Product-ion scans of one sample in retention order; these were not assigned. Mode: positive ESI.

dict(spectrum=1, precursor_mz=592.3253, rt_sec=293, data={139.0762: 0.29, 177.0859: 0.28, 189.1154: 0.37, 227.1298: 1.00, 228.1341: 0.37, 245.1363: 0.40, 387.1978: 0.50, 415.2287: 0.41, 416.2323: 0.26, 557.2919: 0.37, 573.3593: 0.26, 575.3091: 0.27, 590.3842: 0.25, 592.3276: 0.30})

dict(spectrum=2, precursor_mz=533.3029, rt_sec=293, data={86.0990: 0.36, 113.0614: 0.30, 184.0714: 0.28, 203.1644: 0.31, 209.1210: 0.42, 257.2066: 0.29, 287.1592: 0.31, 337.1304: 0.30, 347.1640: 0.39, 397.2505: 0.34, 475.2988: 0.32, 498.2961: 0.30, 531.2842: 0.36, 533.3107: 1.00})

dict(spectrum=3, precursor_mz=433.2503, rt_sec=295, data={133.0638: 0.34, 141.1319: 0.21, 149.0641: 0.21, 153.0931: 0.16, 175.0726: 0.17, 187.1118: 0.19, 267.0666: 0.18, 271.1469: 0.16, 292.1726: 0.18, 297.1337: 0.31, 298.1566: 0.17, 317.1353: 0.16, 381.2662: 0.16, 433.2566: 1.00})

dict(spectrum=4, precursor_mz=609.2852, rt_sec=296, data={93.0699: 0.33, 164.0885: 0.29, 171.1006: 0.29, 173.0940: 0.35, 179.1113: 0.31, 219.0982: 0.32, 247.1542: 0.28, 259.1461: 0.34, 311.2262: 0.29, 327.2043: 0.42, 581.3020: 0.28, 607.3046: 0.52, 607.3651: 0.32, 609.2881: 1.00})

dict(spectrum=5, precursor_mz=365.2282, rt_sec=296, data={123.0429: 0.18, 124.9923: 0.19, 193.1195: 0.28, 201.1100: 0.18, 213.0737: 0.17, 225.0842: 0.19, 225.1211: 0.19, 226.1192: 0.22, 252.1412: 0.27, 263.1754: 0.20, 295.1689: 0.20, 324.3933: 0.20, 333.2370: 0.18, 365.2299: 1.00})

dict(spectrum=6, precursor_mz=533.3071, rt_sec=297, data={99.0444: 0.42, 125.0946: 0.57, 189.1164: 0.57, 217.1040: 0.47, 237.1538: 0.41, 283.1943: 0.41, 312.1858: 0.40, 339.1163: 0.42, 359.1777: 0.45, 396.1774: 0.41, 517.3188: 0.52, 531.2714: 0.40, 531.3035: 0.45, 533.3133: 1.00})

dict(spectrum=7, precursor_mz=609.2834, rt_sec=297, data={75.0511: 0.68, 187.0990: 0.68, 200.1001: 0.77, 201.1465: 0.62, 207.1273: 0.62, 233.1172: 0.68, 306.1455: 1.00, 315.2121: 0.79, 320.1887: 0.62, 335.2281: 0.75, 404.2529: 0.62, 431.2853: 0.66, 493.2722: 0.64, 607.3643: 0.94})

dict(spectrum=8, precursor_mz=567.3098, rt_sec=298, data={98.8771: 0.26, 165.0925: 0.43, 171.1031: 0.28, 183.1097: 0.26, 209.1196: 0.33, 267.1606: 0.25, 325.1144: 0.40, 407.2455: 0.36, 453.7167: 0.25, 481.2713: 0.28, 551.2421: 0.26, 564.3632: 0.27, 565.3015: 1.00, 565.3661: 0.44})

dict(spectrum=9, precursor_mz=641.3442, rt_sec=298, data={190.1173: 0.21, 213.0822: 0.21, 227.1252: 0.46, 245.0730: 0.20, 246.1466: 0.20, 296.0877: 0.21, 313.1753: 0.19, 337.1707: 0.20, 453.2494: 0.36, 535.3697: 0.19, 543.3431: 0.19, 639.3318: 0.34, 639.3699: 0.36, 641.3497: 1.00})

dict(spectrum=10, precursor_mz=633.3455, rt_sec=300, data={171.1012: 0.49, 189.1117: 0.58, 195.0999: 0.34, 227.1271: 0.74, 245.1411: 0.33, 333.2022: 0.36, 397.2223: 0.59, 409.2645: 0.34, 415.2319: 0.82, 427.2332: 0.50, 445.2422: 1.00, 446.2420: 0.48, 551.3234: 0.39, 616.3445: 0.45})

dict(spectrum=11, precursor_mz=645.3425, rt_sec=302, data={179.0747: 0.24, 189.1143: 0.24, 227.1275: 1.00, 261.0426: 0.57, 262.0452: 0.25, 399.1067: 0.24, 413.1303: 0.24, 415.2307: 0.33, 439.2243: 0.33, 455.1349: 0.38, 457.2424: 0.46, 627.3428: 0.29, 643.2380: 0.31, 643.3760: 0.23})

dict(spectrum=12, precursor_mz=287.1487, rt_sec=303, data={93.0527: 0.14, 95.0845: 0.13, 113.0599: 1.00, 114.0620: 0.17, 143.0976: 0.13, 167.1074: 0.16, 181.1239: 0.13, 201.1242: 0.11, 205.1974: 0.14, 245.0358: 0.16, 245.0681: 0.14, 267.2000: 0.13, 269.2111: 0.13, 270.0233: 0.16})

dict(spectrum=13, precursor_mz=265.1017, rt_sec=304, data={149.1273: 0.13, 173.0782: 0.13, 173.0966: 0.15, 218.1589: 0.16, 219.1366: 0.19, 219.1749: 0.17, 231.0873: 0.13, 231.1357: 0.18, 233.7499: 0.17, 240.1598: 0.17, 245.0763: 0.17, 245.8876: 0.18, 263.1269: 0.13, 265.1049: 1.00})

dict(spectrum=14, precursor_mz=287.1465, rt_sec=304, data={113.0589: 1.00, 123.1158: 0.17, 135.0778: 0.18, 153.0166: 0.15, 185.0959: 0.18, 213.1290: 0.17, 217.1952: 0.19, 222.1390: 0.21, 231.1448: 0.20, 235.2014: 0.19, 251.1239: 0.18, 251.1949: 0.28, 253.1161: 0.20, 269.2188: 0.53})

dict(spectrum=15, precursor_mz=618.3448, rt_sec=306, data={81.0690: 0.33, 125.0968: 0.39, 205.0830: 0.29, 227.1286: 0.88, 228.1267: 0.41, 309.1319: 0.26, 335.2008: 0.31, 397.2180: 0.54, 413.2206: 0.92, 415.2299: 0.43, 580.3461: 0.27, 583.3139: 1.00, 584.3108: 0.36, 618.3475: 0.46})

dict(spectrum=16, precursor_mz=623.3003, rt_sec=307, data={123.0824: 0.21, 166.9783: 0.19, 211.0999: 0.26, 233.1560: 0.20, 258.0887: 0.20, 388.2457: 0.28, 561.3237: 0.22, 563.3259: 0.32, 567.3650: 0.20, 603.3652: 0.19, 605.4011: 0.20, 621.3203: 0.22, 621.3985: 0.59, 623.2969: 1.00})

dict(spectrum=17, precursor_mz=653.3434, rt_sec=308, data={97.1087: 0.27, 125.0944: 0.29, 169.0874: 0.26, 184.0757: 0.34, 246.1213: 0.26, 249.1511: 0.29, 295.1819: 0.28, 349.2005: 0.33, 361.1804: 0.31, 409.1804: 0.30, 423.2004: 0.27, 486.2466: 0.29, 651.3779: 0.46, 653.3425: 1.00})

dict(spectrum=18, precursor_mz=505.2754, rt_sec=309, data={122.0372: 0.23, 131.0868: 0.25, 167.1119: 0.36, 177.0245: 0.25, 203.0371: 0.23, 245.1377: 0.24, 265.1024: 0.34, 317.1714: 0.97, 319.1765: 0.32, 340.1713: 0.23, 351.6641: 0.27, 503.2958: 0.40, 503.3298: 0.51, 505.2764: 1.00})

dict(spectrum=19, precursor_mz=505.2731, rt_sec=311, data={123.0403: 1.00, 147.0499: 0.66, 167.1053: 0.84, 184.1482: 0.58, 251.1326: 0.73, 261.1496: 0.78, 283.1769: 0.66, 315.1513: 0.69, 319.2194: 0.72, 468.3171: 0.61, 483.2382: 0.60, 502.3353: 0.57, 503.2657: 0.98, 505.2794: 0.69})

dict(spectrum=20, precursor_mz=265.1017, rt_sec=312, data={99.0514: 0.14, 135.1146: 0.10, 165.0924: 0.12, 196.0612: 0.07, 209.1182: 0.11, 221.1899: 0.14, 224.0960: 0.12, 239.1236: 0.08, 247.1731: 0.16, 249.1142: 0.12, 249.1425: 0.13, 265.1050: 1.00})

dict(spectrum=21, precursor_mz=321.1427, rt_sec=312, data={107.0860: 0.21, 165.0220: 0.19, 171.0994: 0.27, 189.1136: 0.27, 209.0433: 0.31, 215.0401: 0.21, 245.0707: 0.37, 250.0738: 0.17, 263.0787: 0.22, 301.0887: 0.17, 302.1652: 0.20, 305.1725: 0.26, 312.1374: 0.21, 321.1468: 1.00})

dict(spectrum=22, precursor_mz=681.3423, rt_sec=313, data={184.0727: 0.17, 227.1292: 0.19, 267.1182: 0.17, 267.1508: 0.17, 275.0959: 0.16, 353.2003: 0.21, 357.2440: 0.20, 423.2868: 0.20, 437.1967: 0.15, 521.2667: 0.19, 641.2803: 0.15, 678.3762: 0.20, 679.3683: 0.30, 681.3474: 1.00})

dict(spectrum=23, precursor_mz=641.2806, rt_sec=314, data={126.1009: 0.25, 141.0628: 0.37, 187.0731: 0.25, 190.1170: 0.25, 197.1415: 0.25, 227.1278: 0.56, 340.1680: 0.26, 411.7664: 0.25, 471.1939: 0.46, 529.2807: 0.25, 638.3253: 0.29, 639.3405: 0.42, 639.3964: 0.43, 641.2805: 1.00})

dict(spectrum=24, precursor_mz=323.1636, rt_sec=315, data={93.0696: 0.17, 133.0679: 0.16, 151.0775: 0.29, 161.0594: 0.20, 167.0774: 0.17, 170.0744: 0.29, 173.0488: 0.16, 175.0782: 0.17, 176.0813: 0.42, 185.1034: 0.19, 249.1483: 0.16, 259.1656: 0.23, 321.1991: 0.20, 323.1629: 1.00})

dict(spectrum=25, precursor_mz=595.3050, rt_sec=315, data={262.0998: 0.28, 265.0354: 0.25, 270.2448: 0.25, 351.1752: 0.25, 419.2189: 0.29, 435.2379: 0.33, 436.2780: 0.26, 574.2632: 0.28, 577.3112: 0.41, 593.2922: 0.37, 593.2999: 0.29, 593.3261: 0.65, 593.3997: 0.28, 595.3052: 1.00})

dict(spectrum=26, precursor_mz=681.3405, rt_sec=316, data={141.0922: 0.22, 163.1100: 0.24, 167.0684: 0.33, 184.0711: 0.50, 189.0805: 0.22, 191.1026: 0.21, 199.1010: 0.22, 226.1097: 0.28, 485.2151: 0.24, 645.3549: 0.22, 679.3528: 0.57, 679.3946: 0.26, 679.4522: 0.23, 681.3433: 1.00})

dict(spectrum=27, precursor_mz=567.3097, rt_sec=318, data={99.0435: 0.26, 127.1049: 0.26, 171.1030: 0.31, 189.1272: 0.38, 201.1606: 0.26, 211.1013: 0.27, 342.1916: 0.30, 350.1541: 0.29, 533.3163: 0.27, 547.3304: 0.42, 551.3192: 0.30, 565.3013: 0.54, 565.3627: 0.71, 567.3152: 1.00})

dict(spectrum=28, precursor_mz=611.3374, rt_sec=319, data={83.0535: 0.19, 123.0826: 0.19, 143.1079: 0.26, 183.0991: 0.19, 299.1564: 0.20, 302.1033: 0.19, 353.0673: 0.18, 409.2154: 0.23, 423.2371: 0.20, 579.3224: 0.25, 579.3615: 0.25, 609.2698: 0.20, 609.3594: 0.36, 611.3406: 1.00})

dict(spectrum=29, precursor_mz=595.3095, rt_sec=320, data={125.0924: 0.17, 143.1070: 0.18, 173.1253: 0.17, 201.1297: 0.36, 227.1271: 0.26, 253.1033: 0.19, 281.1438: 0.25, 335.2320: 0.22, 407.2040: 0.29, 407.2516: 0.21, 542.2762: 0.17, 574.3604: 0.21, 593.3233: 0.22, 595.3091: 1.00})

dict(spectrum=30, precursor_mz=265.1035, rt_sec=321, data={101.0594: 0.28, 105.0336: 0.19, 135.0754: 0.26, 163.1103: 0.26, 177.9324: 0.20, 191.1458: 0.30, 207.1388: 0.22, 219.0392: 0.25, 229.1718: 0.23, 231.1689: 0.19, 247.1663: 0.23, 249.1427: 0.23, 249.1836: 0.18, 265.1051: 1.00})

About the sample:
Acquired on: maXis
Study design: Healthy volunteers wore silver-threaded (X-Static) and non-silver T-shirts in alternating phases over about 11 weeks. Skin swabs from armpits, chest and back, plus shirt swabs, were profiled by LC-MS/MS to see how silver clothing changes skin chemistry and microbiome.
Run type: blank
Method: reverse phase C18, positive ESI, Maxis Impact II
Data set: Lululemon clothes study
Tags: clothes, beauty
MassIVE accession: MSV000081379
